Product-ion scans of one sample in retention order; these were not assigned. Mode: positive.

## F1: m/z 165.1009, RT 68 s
pic 77.029 / 100.0
pic 63.016 / 88.9
pic 80.039 / 85.5
pic 53.033 / 61.9
pic 62.009 / 58.3
pic 65.032 / 37.0
pic 81.045 / 34.4
pic 55.030 / 26.2
pic 53.933 / 25.7
pic 83.991 / 17.4
pic 55.046 / 16.7
pic 93.037 / 6.7
pic 80.885 / 5.5

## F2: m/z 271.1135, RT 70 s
pic 60.986 / 100.0
pic 115.032 / 70.1
pic 130.058 / 46.6
pic 153.022 / 4.9

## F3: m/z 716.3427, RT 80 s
pic 396.208 / 100.0
pic 308.158 / 52.9
pic 209.085 / 52.0
pic 495.272 / 51.5
pic 414.160 / 50.6
pic 397.208 / 40.2
pic 458.178 / 39.2
pic 317.105 / 32.9
pic 299.154 / 30.4
pic 459.181 / 28.9
pic 237.119 / 27.7
pic 112.038 / 26.8
pic 191.080 / 23.1
pic 327.152 / 21.4
pic 140.066 / 21.3
pic 71.071 / 20.8
pic 70.063 / 20.3
pic 343.130 / 18.9
pic 334.129 / 16.5
pic 315.127 / 16.5
pic 263.092 / 16.4
pic 271.105 / 16.3
pic 394.197 / 16.0
pic 440.174 / 15.7
pic 412.164 / 15.1
pic 132.099 / 14.5
pic 320.149 / 14.2
pic 672.310 / 14.2
pic 84.044 / 14.1
pic 415.161 / 14.0
pic 258.074 / 13.8
pic 305.157 / 13.4
pic 210.090 / 13.3
pic 398.212 / 13.3
pic 361.134 / 13.1
pic 244.048 / 12.9

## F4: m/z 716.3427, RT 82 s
pic 396.207 / 100.0
pic 414.162 / 88.2
pic 308.153 / 70.0
pic 317.107 / 69.9
pic 209.088 / 67.5
pic 237.116 / 56.1
pic 458.182 / 48.9
pic 495.276 / 48.1
pic 361.130 / 45.3
pic 415.157 / 42.4
pic 440.172 / 38.7
pic 271.099 / 34.8
pic 70.065 / 33.6
pic 454.221 / 27.4
pic 112.036 / 27.0
pic 219.108 / 22.3
pic 163.080 / 21.6
pic 180.101 / 21.0
pic 343.136 / 20.9
pic 465.241 / 20.8
pic 397.211 / 20.6
pic 459.184 / 20.6
pic 300.153 / 19.9
pic 299.158 / 19.8
pic 67.015 / 19.5
pic 277.116 / 19.4
pic 485.197 / 18.7
pic 354.168 / 17.9
pic 318.109 / 17.7
pic 352.143 / 17.6
pic 191.074 / 15.6
pic 149.066 / 14.5
pic 672.318 / 14.0
pic 297.129 / 13.7
pic 193.054 / 13.4
pic 516.138 / 13.0

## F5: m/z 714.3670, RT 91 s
pic 396.205 / 100.0
pic 412.175 / 66.4
pic 209.084 / 44.9
pic 495.282 / 43.0
pic 397.206 / 42.4
pic 269.126 / 38.3
pic 308.158 / 30.1
pic 457.209 / 29.5
pic 456.204 / 25.2
pic 237.118 / 24.0
pic 496.276 / 22.1
pic 359.150 / 21.7
pic 413.180 / 20.7
pic 315.125 / 20.1
pic 464.226 / 18.6
pic 138.051 / 17.6
pic 353.173 / 17.0
pic 327.153 / 16.5
pic 309.151 / 13.9
pic 670.339 / 13.3
pic 299.153 / 12.8
pic 300.164 / 12.4
pic 86.094 / 11.0
pic 260.086 / 10.9
pic 341.136 / 10.7
pic 94.065 / 10.7
pic 438.195 / 10.5
pic 395.191 / 10.4
pic 439.208 / 10.0
pic 112.037 / 9.9
pic 96.042 / 9.7
pic 352.137 / 9.7
pic 164.089 / 9.6
pic 150.069 / 9.4
pic 328.151 / 9.4
pic 83.047 / 9.2

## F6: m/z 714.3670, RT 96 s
pic 396.211 / 100.0
pic 495.270 / 88.3
pic 412.179 / 78.2
pic 269.118 / 49.4
pic 112.035 / 46.4
pic 397.205 / 44.9
pic 308.157 / 43.7
pic 237.118 / 43.6
pic 456.197 / 39.7
pic 353.158 / 34.8
pic 315.130 / 34.1
pic 138.048 / 34.0
pic 413.177 / 31.2
pic 197.073 / 29.5
pic 270.132 / 29.2
pic 327.146 / 28.7
pic 457.205 / 27.9
pic 309.157 / 26.9
pic 160.056 / 26.7
pic 209.088 / 26.6
pic 125.060 / 25.3
pic 313.154 / 24.9
pic 86.091 / 24.3
pic 247.099 / 24.1
pic 394.188 / 23.5
pic 438.202 / 23.2
pic 496.267 / 22.9
pic 464.229 / 21.9
pic 163.079 / 19.4
pic 228.122 / 19.3
pic 465.238 / 19.3
pic 235.095 / 19.3
pic 425.187 / 19.0
pic 298.150 / 19.0
pic 247.114 / 17.8
pic 338.157 / 16.8

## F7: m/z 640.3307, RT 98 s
pic 260.087 / 100.0
pic 359.154 / 74.3
pic 315.128 / 73.8
pic 216.060 / 59.9
pic 313.148 / 56.8
pic 242.080 / 50.4
pic 138.050 / 46.7
pic 456.208 / 46.6
pic 112.037 / 43.3
pic 119.049 / 35.8
pic 140.068 / 29.2
pic 70.064 / 28.7
pic 412.172 / 28.6
pic 237.117 / 25.1
pic 428.209 / 21.8
pic 457.201 / 21.8
pic 261.093 / 21.2
pic 209.087 / 19.8
pic 295.143 / 19.1
pic 342.141 / 17.6
pic 269.125 / 17.1
pic 217.068 / 14.2
pic 198.050 / 14.1
pic 297.115 / 14.1
pic 316.128 / 14.0
pic 72.042 / 13.6
pic 139.054 / 13.4
pic 142.078 / 13.2
pic 241.094 / 13.0
pic 341.152 / 12.7
pic 413.165 / 12.6
pic 384.202 / 12.4
pic 360.155 / 11.7
pic 159.053 / 11.4
pic 270.121 / 11.2
pic 189.069 / 11.2

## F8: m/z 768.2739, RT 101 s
pic 396.207 / 100.0
pic 495.273 / 48.5
pic 308.154 / 30.0
pic 466.090 / 30.0
pic 397.208 / 22.8
pic 468.082 / 17.6
pic 299.153 / 17.2
pic 209.094 / 16.2
pic 70.064 / 13.6
pic 138.052 / 12.5
pic 512.112 / 12.2
pic 112.035 / 11.6
pic 496.276 / 11.4
pic 394.190 / 11.1
pic 237.120 / 10.6
pic 467.086 / 8.5
pic 371.026 / 8.3
pic 724.228 / 8.0
pic 323.030 / 8.0
pic 367.050 / 7.6
pic 369.050 / 7.3
pic 726.240 / 7.0
pic 353.165 / 6.8
pic 510.117 / 6.8
pic 469.085 / 6.5
pic 163.081 / 6.5
pic 492.101 / 6.3
pic 511.109 / 6.1
pic 326.041 / 6.1
pic 210.092 / 5.9
pic 464.235 / 5.7
pic 71.067 / 5.5
pic 283.120 / 5.3
pic 453.227 / 5.2
pic 193.054 / 5.0
pic 537.119 / 4.6

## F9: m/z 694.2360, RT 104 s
pic 138.053 / 100.0
pic 413.059 / 99.7
pic 371.030 / 95.8
pic 369.039 / 87.9
pic 237.122 / 86.4
pic 415.056 / 79.5
pic 315.991 / 69.9
pic 510.115 / 65.9
pic 140.067 / 59.9
pic 112.035 / 52.2
pic 512.109 / 51.6
pic 72.080 / 50.0
pic 370.049 / 47.6
pic 209.091 / 43.0
pic 466.088 / 42.0
pic 468.082 / 41.0
pic 313.994 / 40.6
pic 86.093 / 39.4
pic 72.066 / 31.3
pic 269.961 / 30.2
pic 55.056 / 26.6
pic 271.961 / 25.0
pic 308.152 / 24.7
pic 414.058 / 24.1
pic 511.115 / 23.5
pic 321.194 / 22.7
pic 172.953 / 21.3
pic 70.067 / 20.7
pic 513.110 / 19.8
pic 220.099 / 19.1
pic 193.127 / 18.1
pic 295.998 / 17.2
pic 495.096 / 16.7
pic 367.056 / 16.2
pic 141.114 / 15.6
pic 467.082 / 15.3

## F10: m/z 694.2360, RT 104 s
pic 415.057 / 100.0
pic 413.060 / 89.9
pic 313.993 / 74.0
pic 237.117 / 72.4
pic 70.064 / 64.1
pic 512.106 / 60.0
pic 138.053 / 59.4
pic 315.989 / 59.1
pic 369.039 / 53.0
pic 371.029 / 42.0
pic 510.117 / 40.4
pic 466.079 / 30.0
pic 112.038 / 27.6
pic 86.094 / 26.7
pic 370.032 / 25.3
pic 209.091 / 23.7
pic 140.067 / 22.9
pic 323.028 / 22.8
pic 468.091 / 22.4
pic 367.053 / 20.9
pic 513.112 / 19.6
pic 492.102 / 19.0
pic 467.085 / 18.6
pic 297.977 / 17.2
pic 55.052 / 17.0
pic 414.060 / 17.0
pic 271.967 / 15.8
pic 222.114 / 15.4
pic 511.112 / 15.2
pic 269.967 / 14.2
pic 351.045 / 13.9
pic 238.126 / 13.1
pic 314.998 / 12.7
pic 174.950 / 12.5
pic 363.154 / 12.4
pic 140.104 / 12.3

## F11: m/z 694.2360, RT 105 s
pic 138.051 / 100.0
pic 315.988 / 80.2
pic 415.058 / 76.9
pic 72.080 / 62.5
pic 369.038 / 50.9
pic 209.087 / 45.0
pic 313.990 / 45.0
pic 140.066 / 40.8
pic 367.053 / 38.2
pic 413.057 / 35.6
pic 371.035 / 34.4
pic 512.104 / 34.3
pic 466.087 / 31.2
pic 510.122 / 25.4
pic 395.051 / 23.0
pic 485.101 / 19.8
pic 269.970 / 19.6
pic 112.036 / 19.5
pic 271.974 / 19.4
pic 295.084 / 19.4
pic 323.026 / 19.1
pic 414.060 / 18.9
pic 331.179 / 18.4
pic 195.068 / 17.3
pic 512.132 / 17.2
pic 370.063 / 16.9
pic 222.121 / 16.2
pic 237.122 / 16.2
pic 466.144 / 16.0
pic 468.087 / 15.1
pic 397.037 / 14.5
pic 219.106 / 14.2
pic 348.149 / 13.1
pic 313.019 / 12.9
pic 139.054 / 12.5
pic 272.965 / 12.5

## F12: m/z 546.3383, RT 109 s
pic 132.079 / 100.0
pic 170.105 / 81.8
pic 195.112 / 75.2
pic 88.072 / 54.7
pic 295.125 / 46.6
pic 69.036 / 42.9
pic 105.063 / 42.8
pic 125.056 / 40.7
pic 55.016 / 39.9
pic 156.100 / 25.0
pic 243.054 / 21.9
pic 204.979 / 16.5
pic 286.141 / 14.5
pic 334.144 / 14.0
pic 198.121 / 8.4
pic 57.070 / 4.6

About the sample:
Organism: Antarctic bacteria
MS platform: Agilent QTOF
Medium: CGA
Dataset: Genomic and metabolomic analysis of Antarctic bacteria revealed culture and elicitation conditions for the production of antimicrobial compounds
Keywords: Metabolome, Antarctic, Bacteria
